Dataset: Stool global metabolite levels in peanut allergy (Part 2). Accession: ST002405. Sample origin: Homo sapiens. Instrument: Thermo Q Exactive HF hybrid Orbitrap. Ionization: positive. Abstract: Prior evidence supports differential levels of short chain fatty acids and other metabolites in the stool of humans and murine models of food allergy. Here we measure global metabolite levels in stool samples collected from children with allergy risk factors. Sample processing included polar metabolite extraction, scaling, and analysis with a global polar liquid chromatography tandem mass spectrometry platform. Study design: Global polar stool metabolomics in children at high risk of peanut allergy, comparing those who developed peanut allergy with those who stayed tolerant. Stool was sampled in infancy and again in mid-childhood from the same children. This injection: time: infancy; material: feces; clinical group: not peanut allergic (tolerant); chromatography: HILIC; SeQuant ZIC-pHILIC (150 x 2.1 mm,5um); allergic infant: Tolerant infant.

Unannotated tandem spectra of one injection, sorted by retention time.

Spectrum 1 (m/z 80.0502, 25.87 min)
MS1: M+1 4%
n            Ion m/z      RA
1            53.039       2
2            80.050       100

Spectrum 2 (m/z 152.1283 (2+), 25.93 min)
n            Ion m/z      RA
1            59.050       100
2            72.222       4
3            73.066       24
4            85.892       4
5            89.060       6
6            117.091      12
7            135.102      19

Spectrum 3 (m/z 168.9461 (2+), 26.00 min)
n            Ion m/z      RA
1            62.983       4
2            128.954      100

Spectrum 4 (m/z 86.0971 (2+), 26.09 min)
n            Ion m/z      RA
1            69.071       5
2            72.227       1
3            86.097       100
4            96.229       1

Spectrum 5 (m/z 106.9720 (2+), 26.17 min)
n            Ion m/z      RA
1            62.983       100
2            69.463       11
3            72.338       12
4            72.414       11
5            75.448       12
6            75.507       13
7            77.942       12
8            86.090       11
9            96.224       14
10           121.784      13

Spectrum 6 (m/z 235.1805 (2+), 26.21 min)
n            Ion m/z      RA
1            58.066       6
2            86.097       100
3            235.181      45

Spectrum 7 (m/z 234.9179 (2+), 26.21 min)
n            Ion m/z      RA
1            86.097       51
2            128.954      100

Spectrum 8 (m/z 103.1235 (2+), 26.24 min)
n            Ion m/z      RA
1            69.071       8
2            86.097       100

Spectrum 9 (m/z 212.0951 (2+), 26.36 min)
n            Ion m/z      RA
1            58.066       5
2            71.584       1
3            72.082       4
4            88.077       1
5            90.092       3
6            107.878      1
7            121.781      1
8            123.012      3
9            212.095      100

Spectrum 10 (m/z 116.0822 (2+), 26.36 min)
n            Ion m/z      RA
1            57.034       4
2            60.056       4
3            69.098       3
4            70.066       13
5            70.693       3
6            72.056       4
7            74.061       5
8            78.123       3
9            98.072       61
10           116.082      100

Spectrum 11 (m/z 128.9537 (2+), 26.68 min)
n            Ion m/z      RA
1            61.975       1
2            62.983       20
3            128.954      100

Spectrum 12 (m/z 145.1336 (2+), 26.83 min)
n            Ion m/z      RA
1            69.071       11
2            72.045       10
3            86.097       100
4            128.107      69
5            145.134      66

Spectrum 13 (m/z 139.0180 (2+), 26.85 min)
n            Ion m/z      RA
1            54.124       27
2            56.966       100
3            77.926       26
4            77.978       31
5            78.018       29
6            81.480       31
7            85.230       27
8            85.268       26
9            89.278       28
10           93.534       28

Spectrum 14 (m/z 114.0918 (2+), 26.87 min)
n            Ion m/z      RA
1            55.055       1
2            64.411       1
3            68.050       1
4            69.071       6
5            72.190       1
6            77.938       1
7            79.055       7
8            96.081       4
9            97.065       1
10           114.092      100

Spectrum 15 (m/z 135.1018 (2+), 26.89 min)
n            Ion m/z      RA
1            54.125       31
2            59.050       33
3            69.370       24
4            73.066       100
5            77.941       28
6            78.665       24
7            96.223       29
8            107.877      32
9            153.694      28
10           153.727      29

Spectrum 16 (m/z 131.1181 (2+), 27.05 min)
n            Ion m/z      RA
1            69.306       7
2            72.045       8
3            72.082       75
4            72.223       10
5            72.247       7
6            75.330       8
7            75.355       9
8            78.640       7
9            114.092      100
10           131.118      22

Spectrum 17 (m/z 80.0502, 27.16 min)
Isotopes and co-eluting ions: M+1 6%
n            Ion m/z      RA
1            53.039       2
2            80.050       100

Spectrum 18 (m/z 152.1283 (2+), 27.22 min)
n            Ion m/z      RA
1            59.050       100
2            73.066       16
3            89.060       9
4            117.091      16
5            135.102      15

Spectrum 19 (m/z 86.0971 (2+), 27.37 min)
n            Ion m/z      RA
1            68.978       1
2            68.982       1
3            68.999       1
4            69.071       6
5            71.885       1
6            71.904       1
7            74.980       1
8            78.145       1
9            86.097       100
10           96.232       1

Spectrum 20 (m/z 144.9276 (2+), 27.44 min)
n            Ion m/z      RA
1            60.045       8
2            62.930       21
3            69.071       11
4            72.045       13
5            86.097       100
6            121.966      42
7            128.107      76
8            144.927      30

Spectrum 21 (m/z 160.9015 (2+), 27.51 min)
n            Ion m/z      RA
1            75.027       2
2            75.045       2
3            75.202       2
4            78.322       2
5            78.487       2
6            81.865       2
7            89.654       2
8            121.788      3
9            153.200      3
10           160.901      100

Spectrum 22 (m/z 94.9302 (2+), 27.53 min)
n            Ion m/z      RA
1            68.050       5
2            77.514       4
3            77.557       5
4            77.588       4
5            77.593       5
6            81.007       5
7            81.075       5
8            84.885       5
9            86.364       5
10           94.930       100

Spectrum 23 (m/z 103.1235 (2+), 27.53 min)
n            Ion m/z      RA
1            69.071       8
2            86.097       100

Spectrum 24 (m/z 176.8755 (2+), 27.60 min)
n            Ion m/z      RA
1            74.564       2
2            74.683       1
3            77.782       2
4            77.807       2
5            77.837       1
6            77.841       1
7            77.867       2
8            77.951       1
9            86.366       2
10           176.875      100

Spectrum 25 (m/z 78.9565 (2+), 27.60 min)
n            Ion m/z      RA
1            58.934       15
2            63.758       14
3            63.999       30
4            66.283       14
5            69.072       17
6            71.206       14
7            71.999       15
8            74.920       17
9            78.956       100
10           86.361       17

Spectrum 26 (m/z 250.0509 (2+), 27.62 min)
n            Ion m/z      RA
1            72.323       5
2            72.340       4
3            75.451       4
4            78.748       5
5            78.768       3
6            86.368       3
7            90.148       3
8            153.740      4
9            160.967      40
10           250.051      100

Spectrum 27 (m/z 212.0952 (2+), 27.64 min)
n            Ion m/z      RA
1            58.066       5
2            59.050       1
3            72.082       4
4            88.077       2
5            90.092       3
6            123.011      3
7            168.069      1
8            212.095      100

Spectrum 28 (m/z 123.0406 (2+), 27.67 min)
n            Ion m/z      RA
1            72.296       10
2            72.350       9
3            77.948       10
4            78.598       10
5            80.050       10
6            82.015       14
7            86.045       9
8            94.421       9
9            100.025      100
10           118.035      33

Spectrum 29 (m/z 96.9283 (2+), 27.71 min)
n            Ion m/z      RA
1            63.857       8
2            66.288       10
3            68.998       8
4            69.046       9
5            69.089       8
6            74.995       10
7            78.288       8
8            78.310       8
9            78.477       10
10           96.928       100

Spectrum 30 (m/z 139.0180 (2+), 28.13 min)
n            Ion m/z      RA
1            56.966       100
2            58.938       36
3            74.662       26
4            74.685       27
5            77.916       35
6            77.975       27
7            85.155       26
8            85.224       29
9            89.200       26
10           121.790      33
